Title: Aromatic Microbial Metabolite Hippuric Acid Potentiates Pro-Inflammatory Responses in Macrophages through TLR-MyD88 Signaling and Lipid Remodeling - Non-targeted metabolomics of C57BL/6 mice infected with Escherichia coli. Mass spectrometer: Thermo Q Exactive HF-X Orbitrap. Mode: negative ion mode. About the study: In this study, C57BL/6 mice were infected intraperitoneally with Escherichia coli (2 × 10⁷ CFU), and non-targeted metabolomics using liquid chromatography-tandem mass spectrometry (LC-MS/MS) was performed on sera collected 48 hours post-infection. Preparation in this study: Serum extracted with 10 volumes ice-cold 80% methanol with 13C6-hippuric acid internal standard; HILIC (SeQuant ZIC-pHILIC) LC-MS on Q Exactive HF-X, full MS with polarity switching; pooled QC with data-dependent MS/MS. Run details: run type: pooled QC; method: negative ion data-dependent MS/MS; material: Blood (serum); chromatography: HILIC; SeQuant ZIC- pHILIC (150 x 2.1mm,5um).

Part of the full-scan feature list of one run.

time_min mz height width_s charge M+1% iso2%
1.89 269.176 4.4e5 9 - - -
1.89 227.005 4.3e5 15 - - -
1.89 538.316 3.8e5 10 - - -
1.89 163.017 3.5e5 15 - - -
1.89 222.027 3.3e5 4 - - -
1.89 309.171 3.3e5 11 - - -
1.89 395.257 3.1e5 6 - - -
1.90 578.311 6.5e5 9 - - -
1.90 134.084 6.4e5 7 - - -
1.90 130.087 5.4e5 6 - - -
1.90 381.205 4.3e5 7 - - -
1.90 211.170 3.5e5 6 - - -
1.90 139.076 3.4e5 7 - - -
1.90 568.326 3.1e5 10 - - -
1.92 128.084 3.1e6 3 - - -
1.92 165.056 1.8e6 6 1 10 -
1.92 407.221 1.7e6 9 1 25 -
1.92 135.045 1.6e6 5 - - -
1.92 204.067 1.1e6 6 - - -
1.92 281.241 9.2e5 5 - - -
1.92 415.198 6.8e5 6 1 36 -
1.92 542.311 6.4e5 9 - - -
1.92 528.295 6.4e5 7 - - -
1.92 151.040 5.7e5 11 - - -
1.92 395.220 5.1e5 7 - - -
1.92 612.262 3.5e5 8 - - -
1.93 167.020 2.6e6 5 - - -
1.93 257.176 1.5e6 5 1 25 -
1.93 190.145 8.9e5 5 - - -
1.93 85.066 7.1e5 4 - - -
1.93 144.045 7.1e5 6 - - -
1.93 128.586 5.1e5 3 - - -
1.93 238.128 4.9e5 13 - - -
1.93 157.051 3.8e5 6 - - -
1.93 150.989 3.6e5 5 - - -
1.93 347.223 3.3e5 6 - - -
1.94 131.071 5.6e6 9 - - -
1.94 101.061 5.4e6 5 1 6 -
1.94 393.265 4.2e6 3 1 27 -
1.94 245.007 1.8e6 4 - - -
